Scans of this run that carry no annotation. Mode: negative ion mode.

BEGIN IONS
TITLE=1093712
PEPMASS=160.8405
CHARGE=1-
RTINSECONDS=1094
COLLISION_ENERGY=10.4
118.029 25
120.936 11
143.900 15
160.838 100
END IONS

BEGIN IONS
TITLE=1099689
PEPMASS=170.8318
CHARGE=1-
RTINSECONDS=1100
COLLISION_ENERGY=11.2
104.996 68
136.911 58
136.927 48
145.026 100
166.871 26
END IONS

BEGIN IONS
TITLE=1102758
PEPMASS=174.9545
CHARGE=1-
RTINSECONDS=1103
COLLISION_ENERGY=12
101.007 100
102.998 6
103.022 19
118.034 9
118.997 54
119.011 31
129.038 34
130.948 67
130.965 96
132.987 12
134.877 17
135.003 14
138.936 31
140.904 7
141.863 4
143.003 8
144.857 11
146.957 33
149.024 41
150.153 96
158.040 17
158.896 33
END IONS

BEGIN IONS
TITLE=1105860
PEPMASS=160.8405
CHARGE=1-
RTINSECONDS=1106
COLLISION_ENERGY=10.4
118.015 8
142.895 43
143.866 20
160.841 100
END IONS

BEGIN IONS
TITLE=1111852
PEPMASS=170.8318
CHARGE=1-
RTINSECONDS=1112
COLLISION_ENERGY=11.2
102.984 24
110.978 13
119.016 14
126.954 8
130.951 11
136.924 15
154.908 10
154.943 13
170.834 100
END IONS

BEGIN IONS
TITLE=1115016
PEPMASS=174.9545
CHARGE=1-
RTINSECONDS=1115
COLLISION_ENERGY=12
101.000 28
101.990 25
102.971 5
103.001 89
117.980 48
119.003 72
119.017 100
130.947 96
130.963 99
130.995 22
131.123 10
131.985 25
138.943 17
141.993 51
145.026 30
146.961 34
148.018 62
149.025 65
160.880 27
END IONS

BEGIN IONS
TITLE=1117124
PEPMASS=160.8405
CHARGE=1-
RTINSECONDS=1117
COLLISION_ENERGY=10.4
118.003 33
143.866 11
144.912 11
144.945 14
147.887 7
160.839 100
END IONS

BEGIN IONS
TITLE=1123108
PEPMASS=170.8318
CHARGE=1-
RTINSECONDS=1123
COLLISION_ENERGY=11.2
105.003 8
127.099 5
128.864 9
136.942 6
137.927 26
146.956 4
170.832 100
END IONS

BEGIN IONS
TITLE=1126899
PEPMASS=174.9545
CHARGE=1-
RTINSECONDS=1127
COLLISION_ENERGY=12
100.990 34
102.000 10
106.997 22
117.000 39
117.018 5
119.008 9
120.016 5
130.966 100
131.970 17
133.998 15
134.033 30
134.957 12
138.916 3
138.931 14
143.015 19
145.009 16
146.965 14
147.016 20
157.901 3
161.000 22
174.958 6
END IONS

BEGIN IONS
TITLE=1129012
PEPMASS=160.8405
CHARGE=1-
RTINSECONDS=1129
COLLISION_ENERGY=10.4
117.945 6
118.011 22
142.896 16
142.911 5
144.869 10
144.897 20
160.839 100
END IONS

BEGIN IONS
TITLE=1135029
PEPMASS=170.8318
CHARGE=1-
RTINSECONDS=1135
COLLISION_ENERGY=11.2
104.990 17
125.897 7
126.926 19
128.874 27
130.939 13
135.914 14
136.938 42
154.947 4
157.016 2
170.831 100
END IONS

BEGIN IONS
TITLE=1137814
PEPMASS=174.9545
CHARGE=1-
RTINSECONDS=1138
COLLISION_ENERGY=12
100.995 24
102.973 26
119.018 66
130.951 73
130.967 100
132.969 2
134.983 52
141.854 29
141.872 41
141.898 4
146.923 3
158.816 15
159.893 11
160.933 3
END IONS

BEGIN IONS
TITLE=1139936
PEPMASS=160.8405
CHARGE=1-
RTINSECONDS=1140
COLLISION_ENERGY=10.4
142.886 15
144.879 17
160.843 100
END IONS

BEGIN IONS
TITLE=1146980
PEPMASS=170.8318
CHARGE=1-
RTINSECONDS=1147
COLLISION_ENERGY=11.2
112.033 9
126.879 14
134.869 5
134.901 16
136.847 14
136.862 21
136.925 26
170.831 100
END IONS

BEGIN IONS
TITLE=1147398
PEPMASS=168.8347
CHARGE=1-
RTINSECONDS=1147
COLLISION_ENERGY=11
104.986 45
121.955 11
124.949 6
125.877 79
126.875 26
126.942 28
132.843 18
134.862 67
136.860 36
164.009 17
168.836 100
END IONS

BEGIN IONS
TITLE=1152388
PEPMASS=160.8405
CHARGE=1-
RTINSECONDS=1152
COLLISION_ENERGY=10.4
118.022 18
120.934 15
125.869 29
143.863 9
144.867 12
145.891 17
160.841 100
END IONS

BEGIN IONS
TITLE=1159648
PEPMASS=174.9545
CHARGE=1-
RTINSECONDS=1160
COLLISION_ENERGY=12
102.949 41
102.971 35
102.985 50
104.968 16
117.981 25
119.001 50
130.933 28
130.954 23
130.967 100
131.171 8
132.939 33
135.047 31
141.844 26
158.909 45
END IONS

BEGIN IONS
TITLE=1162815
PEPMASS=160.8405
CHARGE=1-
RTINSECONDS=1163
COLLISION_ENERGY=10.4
114.905 36
115.131 3
118.030 14
143.862 41
143.925 18
144.875 8
160.841 100
END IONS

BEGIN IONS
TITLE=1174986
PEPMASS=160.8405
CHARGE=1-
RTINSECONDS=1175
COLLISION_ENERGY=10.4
118.011 47
119.008 35
120.930 10
120.961 20
127.866 3
143.895 9
144.892 32
160.841 100
END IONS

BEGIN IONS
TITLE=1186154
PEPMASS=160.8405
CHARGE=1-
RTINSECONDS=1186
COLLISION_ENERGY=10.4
117.947 9
118.031 100
118.054 4
120.009 10
125.874 24
160.840 94
END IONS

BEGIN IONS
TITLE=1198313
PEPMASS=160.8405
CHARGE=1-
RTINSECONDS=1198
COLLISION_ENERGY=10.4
118.014 30
122.417 4
143.866 4
160.842 100
END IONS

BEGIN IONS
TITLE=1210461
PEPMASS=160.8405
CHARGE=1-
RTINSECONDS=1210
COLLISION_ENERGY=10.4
118.890 45
160.844 100
END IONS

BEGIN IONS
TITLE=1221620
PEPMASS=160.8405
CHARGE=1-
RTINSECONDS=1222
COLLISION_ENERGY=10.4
116.970 18
118.007 2
120.139 9
120.926 22
125.875 11
136.911 10
137.984 9
143.862 12
160.842 100
END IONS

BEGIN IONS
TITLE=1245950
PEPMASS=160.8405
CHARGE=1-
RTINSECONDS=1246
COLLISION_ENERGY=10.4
116.943 15
125.859 16
129.869 21
134.999 6
142.995 21
143.856 20
160.839 100
END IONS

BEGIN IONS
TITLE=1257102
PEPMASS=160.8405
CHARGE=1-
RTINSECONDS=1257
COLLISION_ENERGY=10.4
160.210 10
160.821 68
160.834 100
END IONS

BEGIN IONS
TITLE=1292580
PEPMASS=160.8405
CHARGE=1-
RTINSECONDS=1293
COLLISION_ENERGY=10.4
118.011 10
118.027 27
118.998 6
120.998 19
129.862 31
131.031 11
133.015 23
142.898 9
160.840 100
END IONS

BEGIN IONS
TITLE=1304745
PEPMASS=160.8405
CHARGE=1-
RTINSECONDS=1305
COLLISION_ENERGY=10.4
118.031 19
119.007 22
120.932 13
143.849 8
160.842 100
END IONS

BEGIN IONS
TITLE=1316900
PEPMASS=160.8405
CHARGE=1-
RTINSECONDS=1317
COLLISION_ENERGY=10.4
118.943 26
120.915 5
125.869 6
129.866 24
134.986 27
160.840 100
END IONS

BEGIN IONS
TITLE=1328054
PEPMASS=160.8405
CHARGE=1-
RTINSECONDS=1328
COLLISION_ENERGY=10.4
117.962 8
118.014 11
127.871 24
160.842 100
END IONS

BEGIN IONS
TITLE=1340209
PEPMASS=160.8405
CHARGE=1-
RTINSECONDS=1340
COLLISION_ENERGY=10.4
118.030 23
142.903 9
160.839 100
END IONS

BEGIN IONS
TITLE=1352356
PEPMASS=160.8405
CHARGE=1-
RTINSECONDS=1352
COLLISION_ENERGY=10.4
116.897 13
118.030 11
142.899 12
143.904 18
160.842 100
END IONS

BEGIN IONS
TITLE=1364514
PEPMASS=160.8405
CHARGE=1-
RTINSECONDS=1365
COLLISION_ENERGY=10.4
118.031 26
133.957 7
160.842 100
END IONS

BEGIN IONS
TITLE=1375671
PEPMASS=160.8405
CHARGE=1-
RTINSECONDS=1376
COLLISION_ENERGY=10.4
118.015 12
118.030 11
128.864 8
143.891 14
160.839 100
END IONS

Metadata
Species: Homo sapiens
Instrument: Agilent 6550 QTOF
Material: follicular fluid
Method: HILIC negative mode
Sample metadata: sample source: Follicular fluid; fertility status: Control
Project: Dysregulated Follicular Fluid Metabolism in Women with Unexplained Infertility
